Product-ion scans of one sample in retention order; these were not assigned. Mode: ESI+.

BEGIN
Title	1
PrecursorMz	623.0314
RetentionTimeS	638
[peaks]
540.0053; 1000
623.0325; 991
477.9892; 418
558.0143; 342
393.9704; 266
475.9936; 260
455.9865; 206
415.9748; 142
413.9753; 136
331.9512; 128
541.0098; 122
457.9845; 108
351.9593; 107
289.9425; 90
290.9242; 72
329.9542; 68
287.9457; 68
559.0187; 64
353.9529; 57
478.9915; 56
269.9355; 55
373.9657; 53
125.9904; 53
395.9669; 46
291.9397; 46
292.9216; 46
333.9467; 43
281.1021; 39
END

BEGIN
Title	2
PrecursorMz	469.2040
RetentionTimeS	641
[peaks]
469.2014; 1000
137.0214; 439
314.1496; 349
281.0995; 217
297.1402; 187
367.1357; 187
159.0904; 165
315.1532; 147
213.1418; 105
188.0708; 99
268.1602; 99
195.0667; 94
130.0671; 87
120.0795; 85
183.0841; 82
351.0531; 82
174.0368; 80
210.1802; 80
255.1305; 79
383.1635; 78
251.1301; 77
157.0606; 75
212.0629; 74
240.1483; 74
292.1242; 72
202.0706; 71
111.0831; 70
144.0740; 66
END

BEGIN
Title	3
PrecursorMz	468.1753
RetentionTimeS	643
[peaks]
314.1487; 1000
137.0215; 840
139.0834; 463
315.1527; 337
130.0643; 286
250.1339; 245
185.0885; 142
159.0894; 136
281.0992; 129
223.0846; 124
240.1535; 118
295.1123; 118
296.1362; 112
137.0721; 101
188.0682; 97
381.1539; 97
268.1424; 95
251.1347; 94
297.1422; 92
132.0791; 89
282.1071; 85
124.0929; 84
212.1266; 84
139.1063; 81
225.0738; 80
148.0382; 79
98.0958; 76
138.0249; 75
END

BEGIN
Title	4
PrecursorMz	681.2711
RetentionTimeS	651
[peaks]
681.2759; 1000
591.2771; 227
635.2638; 207
679.4835; 177
679.4460; 152
315.1324; 145
545.2743; 137
316.1328; 111
678.4473; 105
351.2105; 102
546.2700; 95
349.1878; 94
369.2177; 94
395.2844; 91
338.1095; 89
589.2594; 84
329.2406; 83
444.0899; 82
636.2667; 82
155.0851; 79
238.1988; 77
170.0471; 74
359.1570; 74
408.3065; 72
386.1729; 71
333.1973; 70
269.1261; 69
355.1452; 69
END

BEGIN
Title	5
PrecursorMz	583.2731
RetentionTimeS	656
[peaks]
583.2761; 1000
231.1202; 121
295.1065; 106
423.2206; 90
438.1898; 86
315.1367; 85
325.9938; 85
168.9994; 83
321.2484; 77
375.9529; 77
219.0556; 77
237.1523; 73
179.0690; 72
283.2913; 71
176.9794; 69
322.1277; 69
236.9871; 63
263.1121; 62
307.1388; 61
139.0648; 61
539.2386; 61
237.1036; 59
97.0628; 59
271.1435; 59
345.1430; 59
581.2491; 59
395.1955; 57
565.4239; 56
END

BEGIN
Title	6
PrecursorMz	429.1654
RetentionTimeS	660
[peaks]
275.1400; 1000
137.0203; 651
229.1309; 542
120.0781; 244
276.1387; 216
201.1363; 164
324.3233; 103
230.1391; 100
427.3207; 96
137.0645; 93
387.1825; 85
152.0568; 82
100.0723; 78
212.1126; 78
202.1393; 76
182.1323; 73
297.0448; 72
131.0501; 70
179.0896; 69
132.0863; 68
370.1578; 67
138.0450; 66
183.0872; 66
163.1070; 66
249.1570; 66
271.1729; 66
174.1224; 64
243.2184; 64
END

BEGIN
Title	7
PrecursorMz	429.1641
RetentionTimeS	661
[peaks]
275.1414; 1000
229.1362; 912
137.0255; 573
120.0817; 337
230.1337; 305
276.1418; 142
100.0810; 99
138.0237; 94
115.0703; 90
271.1628; 89
130.0626; 83
171.0176; 73
125.0980; 70
235.1832; 69
231.0491; 65
142.0379; 64
162.0781; 64
187.0427; 64
217.0780; 64
173.0829; 64
201.1161; 64
207.1040; 64
212.1193; 63
237.1962; 63
387.1908; 62
355.1802; 61
161.1311; 61
182.9841; 60
END

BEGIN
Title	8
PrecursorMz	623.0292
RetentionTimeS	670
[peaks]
623.0312; 1000
540.0057; 861
477.9860; 274
558.0165; 261
393.9694; 243
475.9941; 230
415.9716; 155
455.9866; 138
331.9500; 123
351.9587; 115
413.9772; 113
541.0118; 103
478.9842; 66
333.9474; 65
457.9792; 62
289.9426; 59
353.9537; 54
373.9646; 51
290.9259; 45
311.9430; 37
287.9469; 36
274.9324; 36
329.9576; 36
352.9443; 34
END

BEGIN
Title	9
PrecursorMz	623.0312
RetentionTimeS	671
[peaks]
623.0313; 1000
540.0047; 895
477.9903; 375
558.0168; 286
393.9677; 215
455.9866; 168
475.9941; 157
413.9781; 150
415.9705; 130
331.9533; 130
541.0077; 118
351.9604; 68
457.9832; 58
478.9841; 54
290.9267; 52
311.9474; 46
309.9486; 45
559.0197; 44
287.9440; 43
395.9622; 43
289.9473; 42
352.9417; 38
291.9350; 37
373.9680; 36
END

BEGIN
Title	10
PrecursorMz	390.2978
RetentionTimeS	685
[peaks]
390.2962; 1000
250.1780; 193
121.0959; 97
167.0576; 74
225.0398; 67
223.0568; 59
151.0044; 56
111.0414; 55
125.0670; 53
307.1595; 52
265.1866; 51
117.9124; 51
207.0418; 50
114.0380; 48
388.2921; 48
147.0704; 45
374.3077; 45
139.1077; 44
175.0600; 43
133.1025; 42
253.9848; 41
343.0536; 41
289.1567; 41
243.1064; 40
287.1690; 39
336.2946; 39
182.0509; 38
184.0851; 37
END

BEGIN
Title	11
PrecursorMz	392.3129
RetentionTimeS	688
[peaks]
392.3114; 1000
236.1622; 166
250.1768; 140
390.2964; 116
237.1647; 51
264.1946; 41
251.1750; 23
225.0350; 20
375.2938; 20
121.0991; 19
293.1169; 16
347.2242; 16
120.0768; 15
306.2467; 15
254.1076; 14
310.1641; 14
101.0334; 13
136.9772; 13
196.0154; 13
231.1216; 13
210.1964; 13
352.2037; 12
167.1470; 12
377.1487; 12
376.3077; 12
332.2649; 12
165.0900; 12
179.9940; 11
END

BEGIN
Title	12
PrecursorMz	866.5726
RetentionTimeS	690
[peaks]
563.5022; 1000
564.5111; 375
188.0906; 141
392.3126; 101
565.5145; 91
268.0569; 76
782.5342; 73
304.0909; 57
137.1318; 54
251.2283; 41
220.0393; 40
95.0886; 39
394.3305; 35
813.5582; 33
164.0087; 33
163.1464; 31
286.0640; 31
512.1509; 30
120.0803; 29
325.2738; 29
863.5099; 29
103.1257; 29
577.5025; 28
504.3066; 27
737.5183; 27
288.1714; 27
355.1746; 27
446.9950; 27
END

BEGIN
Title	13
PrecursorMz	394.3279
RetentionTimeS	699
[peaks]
394.3279; 1000
392.3151; 163
236.1636; 17
173.0931; 15
375.2969; 13
332.2478; 11
152.0290; 10
180.0706; 10
351.1826; 10
250.0596; 10
304.1044; 9
182.1254; 9
206.0767; 9
242.0836; 9
179.0601; 9
238.1641; 9
131.0489; 9
226.0500; 9
255.0193; 9
375.2583; 9
150.8666; 8
209.1136; 8
275.1499; 8
147.1042; 8
187.1612; 8
208.1119; 8
208.1793; 8
120.0834; 8
END

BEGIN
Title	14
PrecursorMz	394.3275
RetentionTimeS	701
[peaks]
394.3286; 1000
392.3137; 167
336.2230; 20
350.2094; 20
361.2508; 18
98.0652; 18
175.0452; 18
149.1079; 17
339.6630; 15
194.0839; 14
183.0613; 14
139.0416; 14
181.0547; 14
110.0774; 14
127.0650; 13
187.0794; 12
141.0824; 11
210.0891; 11
279.1687; 11
154.1189; 11
111.0909; 10
221.1226; 10
235.1141; 10
291.0318; 10
308.1884; 10
185.2029; 10
332.2513; 10
135.0763; 10
END

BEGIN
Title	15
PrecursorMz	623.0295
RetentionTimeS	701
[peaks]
623.0326; 1000
540.0070; 765
477.9888; 272
558.0157; 211
475.9920; 181
393.9697; 152
455.9833; 124
541.0095; 120
415.9732; 120
331.9535; 100
413.9781; 95
351.9632; 68
289.9409; 54
329.9595; 51
457.9803; 47
395.9646; 41
291.9395; 37
478.9958; 35
125.9905; 34
373.9656; 33
END

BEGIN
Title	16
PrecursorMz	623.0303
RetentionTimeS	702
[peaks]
623.0325; 1000
540.0071; 928
477.9902; 384
558.0135; 332
393.9701; 259
475.9930; 228
455.9894; 203
415.9724; 157
413.9741; 149
331.9542; 135
541.0090; 126
351.9581; 114
289.9415; 85
269.9346; 63
353.9579; 57
311.9471; 56
457.9822; 54
125.9913; 53
290.9267; 53
478.9831; 50
559.0212; 50
309.9506; 45
329.9555; 44
395.9651; 43
291.9404; 43
287.9497; 40
352.9465; 39
411.9776; 38
END

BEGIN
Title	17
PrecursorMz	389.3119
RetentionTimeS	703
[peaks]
389.3131; 1000
114.0574; 38
225.0452; 34
152.0680; 28
209.1300; 28
235.0960; 23
310.2756; 23
119.9096; 23
278.1680; 23
387.3767; 22
149.0342; 21
150.0719; 21
173.1321; 20
370.0816; 20
372.2781; 20
387.0815; 19
131.0364; 18
196.0609; 18
249.0181; 18
121.0306; 18
137.1304; 18
387.2216; 18
172.0878; 17
181.0411; 17
96.0878; 16
132.0796; 16
150.0315; 16
310.0531; 16
END

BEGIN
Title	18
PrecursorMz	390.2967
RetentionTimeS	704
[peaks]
390.2972; 1000
250.1803; 13
167.1215; 10
278.1666; 10
170.0656; 9
299.2709; 7
156.1048; 7
283.1714; 7
374.2378; 7
125.0918; 7
124.0795; 6
229.0795; 6
121.0625; 6
135.0423; 6
199.0903; 6
332.2552; 6
140.0650; 6
221.0746; 6
317.2803; 6
150.0702; 6
236.1623; 6
299.0630; 6
139.1065; 6
262.1798; 6
230.0930; 6
356.2632; 6
149.1272; 5
220.1665; 5
END

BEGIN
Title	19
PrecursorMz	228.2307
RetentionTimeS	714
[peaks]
228.2317; 1000
102.0914; 126
116.1068; 85
163.1390; 44
156.0989; 41
159.0890; 37
170.0791; 37
140.0653; 37
212.0167; 37
149.0568; 37
108.0762; 36
139.0812; 35
170.0028; 34
117.0446; 33
109.0975; 32
107.0531; 31
184.1020; 31
181.0987; 31
165.0968; 30
100.0771; 30
107.0825; 29
184.2136; 29
185.1060; 29
210.9871; 29
183.0883; 28
105.0666; 27
172.1705; 27
195.1057; 27
END

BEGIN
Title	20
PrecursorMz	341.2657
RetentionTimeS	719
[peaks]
341.2674; 1000
294.1742; 104
159.1147; 84
339.2293; 80
119.0866; 78
120.0898; 74
107.0882; 72
224.1414; 69
180.1046; 68
227.1518; 67
160.0359; 61
297.1600; 60
194.9571; 58
148.1089; 57
312.2402; 57
325.3189; 57
266.2415; 56
228.0843; 54
273.2284; 54
223.1110; 53
163.0182; 52
134.0970; 51
99.0424; 51
162.0141; 51
95.0783; 50
165.0509; 50
317.0083; 48
222.1107; 48
END

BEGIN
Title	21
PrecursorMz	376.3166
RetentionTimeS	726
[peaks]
376.3193; 1000
374.3039; 718
149.0599; 126
164.1158; 56
110.1046; 55
161.0532; 46
111.0824; 46
105.0331; 45
215.1464; 44
317.3380; 42
191.1595; 41
254.0235; 41
224.1672; 41
170.0872; 40
306.0385; 39
325.3374; 38
149.1338; 37
165.0936; 36
336.1801; 36
194.0848; 36
97.0678; 35
133.1025; 35
255.2390; 35
261.1267; 34
360.1536; 34
361.1594; 34
155.1014; 34
235.0980; 34
END

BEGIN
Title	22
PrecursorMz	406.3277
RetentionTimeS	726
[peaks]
406.3307; 1000
171.0148; 298
155.0216; 104
137.0117; 74
364.1679; 65
404.2425; 63
132.0128; 51
172.0091; 51
109.1049; 50
189.0287; 49
208.1315; 48
219.0460; 48
114.0576; 47
336.2505; 47
362.1624; 46
162.1003; 46
235.1394; 45
222.1143; 44
370.3106; 43
196.1690; 43
404.3192; 42
95.1089; 41
318.2080; 41
404.2737; 41
234.1151; 41
269.1447; 41
209.2131; 40
185.1399; 39
END

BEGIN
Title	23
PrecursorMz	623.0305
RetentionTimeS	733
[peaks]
623.0318; 1000
540.0076; 696
477.9897; 279
558.0137; 233
393.9701; 146
475.9923; 140
413.9781; 114
455.9896; 110
541.0082; 105
415.9745; 100
331.9542; 91
351.9605; 89
478.9893; 60
457.9805; 59
289.9453; 51
349.9648; 41
287.9450; 37
395.9688; 36
311.9546; 35
END

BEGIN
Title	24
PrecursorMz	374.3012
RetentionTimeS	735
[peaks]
374.3021; 1000
END

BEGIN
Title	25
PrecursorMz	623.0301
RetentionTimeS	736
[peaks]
623.0319; 1000
540.0052; 900
475.9932; 266
558.0160; 247
477.9883; 238
393.9716; 196
455.9886; 191
415.9685; 120
413.9767; 115
541.0099; 90
331.9523; 86
351.9587; 72
457.9837; 62
329.9573; 46
353.9547; 45
269.9398; 44
125.9899; 43
333.9472; 39
349.9667; 38
559.0231; 38
291.9356; 36
374.3056; 36
END

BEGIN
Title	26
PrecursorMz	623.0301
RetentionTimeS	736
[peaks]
623.0313; 1000
540.0055; 741
477.9912; 320
558.0171; 237
475.9922; 186
455.9890; 162
393.9697; 145
415.9733; 114
413.9794; 113
331.9508; 94
541.0088; 93
351.9590; 62
290.9264; 49
457.9872; 48
371.9695; 46
391.9683; 41
289.9419; 38
478.9793; 38
333.9449; 37
353.9547; 35
125.9882; 34
456.9917; 34
274.9278; 33
395.9732; 32
329.9621; 31
END

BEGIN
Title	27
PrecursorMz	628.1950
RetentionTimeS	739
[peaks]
355.0697; 1000
285.0106; 598
225.0423; 593
299.0602; 582
223.0625; 570
359.0273; 425
374.3031; 306
286.0084; 229
356.0779; 227
267.0023; 225
357.0699; 223
303.0250; 212
429.0891; 191
295.1599; 175
371.1030; 163
177.1081; 144
373.0786; 124
625.2626; 114
281.0497; 107
300.0624; 106
167.0561; 105
341.0101; 102
297.1003; 88
376.3116; 88
282.0497; 87
361.0201; 87
131.0336; 83
314.1384; 81
END

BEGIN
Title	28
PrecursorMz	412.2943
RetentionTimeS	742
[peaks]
376.3192; 1000
377.3218; 247
378.3286; 51
END

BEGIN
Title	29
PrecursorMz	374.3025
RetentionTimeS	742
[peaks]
374.3011; 1000
109.1003; 60
95.0858; 51
227.0211; 51
121.0995; 47
124.0402; 47
196.0526; 43
112.0721; 41
232.0863; 39
134.0815; 38
248.0137; 38
235.1439; 36
326.3391; 35
215.1195; 35
148.0907; 34
183.0594; 34
314.1110; 34
189.0951; 34
214.0266; 30
258.0487; 29
178.1614; 29
198.0412; 29
274.1201; 28
371.3422; 28
192.9827; 27
229.0076; 27
372.1091; 27
263.1364; 26
END

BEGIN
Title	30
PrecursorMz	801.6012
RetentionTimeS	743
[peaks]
376.3184; 1000
412.2948; 370
377.3214; 262
413.2982; 90
414.2906; 66
378.3309; 27
END

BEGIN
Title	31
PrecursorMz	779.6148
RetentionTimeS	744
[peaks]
336.3259; 1000
319.2984; 713
301.2872; 300
390.3145; 265
337.3261; 260
355.3173; 179
354.3384; 168
320.3020; 143
372.3028; 137
355.0682; 134
392.3103; 120
376.3147; 106
391.3221; 97
356.0632; 83
302.2913; 69
133.1004; 60
135.1158; 58
125.0963; 55
175.1455; 52
299.0659; 52
235.2363; 48
170.1554; 46
111.1162; 45
121.1005; 44
321.3033; 44
191.1813; 42
207.1711; 42
221.2295; 41
END

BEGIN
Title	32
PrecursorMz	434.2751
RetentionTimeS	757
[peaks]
376.3183; 1000
377.3278; 216
432.3668; 162
431.3626; 124
432.2521; 123
378.3318; 101
397.2691; 99
221.1656; 97
388.1809; 86
377.2386; 75
141.0942; 73
268.2106; 60
225.1133; 59
389.1960; 55
431.4131; 53
376.4471; 52
211.0608; 52
349.0500; 51
137.0694; 50
431.2143; 49
109.0330; 48
303.1770; 48
147.0318; 47
320.2332; 47
137.0503; 46
212.1755; 46
332.0889; 45
112.0588; 44
END

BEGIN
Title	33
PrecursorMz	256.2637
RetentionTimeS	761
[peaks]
256.2636; 1000
210.1132; 277
212.1321; 199
164.0685; 90
102.0914; 89
97.0660; 87
116.1048; 79
136.0753; 79
213.1358; 78
137.0966; 77
155.0630; 76
214.1228; 67
216.1367; 65
161.1122; 65
135.0475; 62
209.0762; 62
163.1390; 60
198.0716; 59
200.0815; 59
215.0682; 59
223.0708; 56
254.2601; 56
217.1178; 56
158.0683; 51
164.1011; 51
END

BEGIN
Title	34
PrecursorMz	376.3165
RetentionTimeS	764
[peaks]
376.3191; 1000
149.0598; 108
197.0818; 55
209.1202; 55
149.1022; 54
321.0672; 49
374.3089; 48
276.2644; 48
149.0194; 47
267.0037; 47
160.0154; 45
253.0949; 44
266.1200; 44
124.1174; 43
222.0757; 41
105.0341; 39
348.0368; 39
173.1353; 37
323.0293; 37
199.1028; 37
209.0598; 37
233.0859; 37
246.2243; 37
END

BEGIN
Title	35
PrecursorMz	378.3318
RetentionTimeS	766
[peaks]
376.3189; 1000
340.3545; 414
378.3327; 399
291.1680; 310
336.2302; 212
234.1073; 196
149.1041; 172
126.0910; 148
157.1346; 114
337.2222; 103
105.0332; 96
180.1087; 96
164.1105; 93
225.1358; 92
149.0612; 84
132.0174; 83
210.0348; 82
211.1468; 82
250.1552; 81
376.1874; 81
149.1338; 79
234.1559; 75
175.0413; 73
180.0715; 73
206.1149; 73
173.0859; 71
263.1389; 70
179.1073; 70
END

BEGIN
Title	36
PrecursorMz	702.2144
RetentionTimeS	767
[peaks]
355.0663; 1000
359.0262; 468
223.0618; 455
356.0682; 389
371.1032; 347
299.0613; 337
285.0120; 224
225.0409; 196
429.0905; 186
357.0631; 181
373.0891; 180
341.0170; 156
563.5128; 156
167.0526; 155
281.0482; 147
360.0291; 127
300.0583; 119
430.0917; 112
286.0063; 100
149.0445; 93
361.0139; 83
372.1042; 73
366.3683; 72
431.0988; 69
224.0611; 68
343.0185; 68
685.4454; 68
376.3226; 65
END

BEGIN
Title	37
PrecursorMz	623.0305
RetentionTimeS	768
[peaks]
623.0295; 1000
540.0049; 678
477.9890; 346
558.0161; 249
393.9725; 158
475.9920; 131
413.9755; 121
331.9539; 111
455.9862; 91
541.0117; 84
415.9775; 79
333.9446; 76
353.9545; 65
287.9468; 61
291.9335; 58
351.9658; 53
125.9904; 47
559.0153; 47
290.9243; 45
602.0212; 44
289.9420; 42
373.9696; 38
391.9804; 37
269.9375; 37
476.9938; 36
206.9666; 36
416.9598; 35
END

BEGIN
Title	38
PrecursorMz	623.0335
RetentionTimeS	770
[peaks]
540.0040; 1000
623.0310; 910
477.9858; 404
558.0148; 378
475.9912; 311
455.9850; 212
393.9689; 210
541.0086; 185
415.9734; 184
413.9782; 104
331.9547; 103
289.9366; 86
354.9401; 85
351.9576; 84
391.9734; 74
291.9369; 72
349.9598; 72
287.9510; 72
395.9596; 67
292.9201; 63
309.9515; 60
245.9339; 58
206.9695; 58
290.9319; 54
290.0061; 53
353.9551; 52
352.9424; 50
212.9185; 44
END

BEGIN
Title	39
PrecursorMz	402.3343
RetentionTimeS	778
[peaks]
402.3325; 1000
153.1356; 86
237.0820; 82
173.0710; 77
267.0056; 75
172.0790; 72
176.0622; 72
400.2396; 70
228.1965; 69
133.0987; 67
269.1356; 67
179.0874; 63
265.1797; 61
343.1585; 61
122.0711; 56
327.0452; 56
210.1645; 55
244.2114; 55
255.1575; 55
245.0955; 54
201.0639; 52
176.1358; 50
309.0984; 50
158.8723; 49
193.1571; 49
123.1159; 49
192.0648; 49
276.2421; 49
END

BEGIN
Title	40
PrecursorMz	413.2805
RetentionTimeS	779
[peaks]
413.2835; 1000
301.1411; 123
411.2019; 95
165.0977; 69
117.0688; 64
163.1225; 63
181.0933; 62
155.1057; 61
210.1288; 60
198.1189; 59
155.0531; 56
341.2596; 54
101.0716; 54
320.1826; 53
371.1002; 53
376.3227; 53
139.0880; 52
210.1528; 52
239.0514; 52
273.0567; 52
180.0235; 51
411.2807; 51
411.0791; 51
164.1347; 50
173.0789; 49
237.1510; 49
353.1877; 49
175.1540; 47
END

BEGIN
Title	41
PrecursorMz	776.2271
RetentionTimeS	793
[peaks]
355.0692; 1000
356.0759; 354
285.0096; 333
359.0261; 257
429.0872; 247
300.0631; 236
371.1029; 230
223.0626; 226
299.0662; 214
225.0433; 210
197.0782; 205
373.0878; 139
447.1295; 125
281.0516; 110
431.1004; 108
304.0232; 106
303.0218; 95
416.0384; 94
360.0379; 92
372.1016; 88
115.0818; 87
171.0102; 87
167.0569; 87
273.1475; 83
357.0659; 81
327.1240; 80
339.3305; 80
361.0197; 77
END

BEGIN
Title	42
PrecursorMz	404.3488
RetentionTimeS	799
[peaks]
404.3494; 1000
176.0673; 152
267.1058; 70
105.0728; 50
167.0596; 48
152.0583; 44
345.1386; 43
229.1020; 42
247.1450; 41
316.1231; 41
265.1005; 38
294.1558; 38
132.0098; 38
160.0972; 38
END

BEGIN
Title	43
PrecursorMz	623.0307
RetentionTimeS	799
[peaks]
540.0073; 1000
623.0311; 924
477.9922; 383
558.0193; 262
475.9922; 204
455.9862; 134
393.9703; 128
541.0128; 125
290.9279; 109
413.9811; 98
559.0336; 90
351.9644; 88
415.9725; 87
620.4943; 85
287.9441; 84
291.9420; 77
457.9829; 73
331.9561; 73
621.4947; 69
353.9539; 63
456.9863; 59
248.9129; 57
542.0163; 57
292.9303; 52
289.9415; 52
435.9774; 46
395.9600; 46
268.9839; 43
END

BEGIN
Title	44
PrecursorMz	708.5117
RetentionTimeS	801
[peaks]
551.3281; 1000
607.3919; 839
495.2666; 823
663.4481; 541
608.3942; 363
496.2639; 247
664.4449; 230
609.4081; 163
552.3333; 104
439.1967; 94
708.5052; 75
440.2084; 68
441.2441; 65
564.2800; 64
553.3364; 61
95.0818; 58
705.4610; 57
186.0323; 55
552.4240; 55
348.1461; 54
630.5748; 54
425.0692; 53
383.1571; 53
387.1360; 52
197.0199; 50
456.1148; 50
105.0715; 49
151.0662; 48
END

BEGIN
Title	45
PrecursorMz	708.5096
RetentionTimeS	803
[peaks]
607.3871; 1000
551.3312; 901
495.2642; 598
663.4528; 557
608.3923; 500
664.4537; 432
496.2694; 312
552.3310; 287
439.2094; 126
553.3293; 107
665.4529; 68
609.4018; 59
497.2719; 57
554.3237; 57
355.3145; 55
244.0016; 53
440.1989; 53
442.5013; 52
706.4745; 51
563.5112; 49
667.9614; 48
298.1041; 47
268.0645; 46
270.0947; 43
648.3317; 43
551.2624; 41
546.2944; 39
540.5942; 38
END

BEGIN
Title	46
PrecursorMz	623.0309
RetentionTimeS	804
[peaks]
623.0329; 1000
540.0064; 702
477.9887; 325
558.0132; 251
415.9701; 176
475.9964; 176
455.9839; 130
541.0073; 101
393.9803; 100
413.9771; 93
351.9564; 67
457.9858; 64
331.9634; 63
248.9768; 61
310.3085; 60
297.1290; 58
267.9442; 54
478.9705; 52
311.2908; 47
311.9510; 46
411.9827; 45
620.5031; 43
332.9965; 42
290.0034; 41
559.5319; 41
336.9517; 40
332.9391; 39
288.9353; 38
END

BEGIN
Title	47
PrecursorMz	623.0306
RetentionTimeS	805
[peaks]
540.0111; 1000
477.9930; 563
558.0248; 452
475.9972; 355
455.9930; 281
269.9401; 227
393.9845; 196
415.9868; 195
290.9269; 155
287.9455; 151
559.0281; 150
351.9623; 141
353.9563; 138
413.9796; 136
331.9524; 135
457.9789; 114
291.9566; 113
540.9807; 110
316.9473; 108
291.9304; 106
395.9694; 98
289.9396; 97
459.0033; 93
620.2258; 90
274.9240; 89
349.9707; 86
620.3662; 86
620.4992; 85
END

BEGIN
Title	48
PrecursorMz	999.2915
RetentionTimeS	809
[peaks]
355.0664; 1000
371.1008; 450
429.0860; 388
299.0601; 314
357.0649; 307
359.0296; 234
356.0709; 213
445.1148; 204
223.0608; 203
372.1031; 196
430.0924; 187
373.0928; 148
360.0253; 137
297.0802; 116
281.0518; 112
225.0401; 97
431.0915; 91
303.0199; 88
503.1094; 80
167.0572; 79
239.0994; 76
361.0256; 74
341.0145; 73
415.0324; 70
285.0084; 68
447.1013; 63
300.0648; 58
301.0617; 51
END

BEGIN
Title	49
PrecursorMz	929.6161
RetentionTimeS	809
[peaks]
929.6158; 1000
223.0634; 193
355.0729; 161
342.3065; 137
341.3024; 100
429.0831; 94
567.5209; 94
299.2562; 93
225.0529; 90
269.1321; 89
357.0664; 84
373.1022; 67
687.4349; 66
251.1588; 62
441.1291; 57
446.1232; 57
226.0381; 57
300.0596; 57
385.9586; 55
304.2956; 54
145.0507; 53
234.1776; 53
687.3820; 52
599.2318; 50
172.0362; 49
253.1077; 49
811.5201; 49
402.2885; 47
END

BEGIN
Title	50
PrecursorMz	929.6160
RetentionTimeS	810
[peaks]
929.6294; 1000
355.0669; 253
300.2578; 172
299.0645; 140
225.0549; 135
299.2669; 134
341.3025; 121
356.0639; 99
407.0998; 99
223.0810; 93
371.1220; 90
357.0906; 90
429.0917; 85
567.5286; 81
223.0672; 79
301.0591; 79
359.0254; 77
319.1125; 75
566.5243; 74
373.1060; 72
445.1188; 65
565.5219; 65
510.0809; 64
125.1326; 59
265.0344; 59
299.1996; 57
359.0569; 56
302.0518; 55
END

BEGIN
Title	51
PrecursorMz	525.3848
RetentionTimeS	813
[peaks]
299.1949; 1000
300.1940; 222
525.3848; 158
109.0948; 90
522.5970; 85
101.0618; 83
190.1267; 61
197.1036; 60
427.1793; 59
204.0526; 59
429.1877; 53
523.5905; 52
193.0813; 51
271.1740; 50
366.0772; 49
297.1470; 47
270.2653; 45
344.0531; 44
286.0523; 43
350.0663; 43
161.0196; 41
435.3294; 41
236.1164; 41
390.1570; 40
280.2744; 39
END

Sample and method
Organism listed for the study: Colostethus panamansis
Acquired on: maXis
Sample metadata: extract: ethyl acetate; medium: R2A broth; setting: ventral skin
Project: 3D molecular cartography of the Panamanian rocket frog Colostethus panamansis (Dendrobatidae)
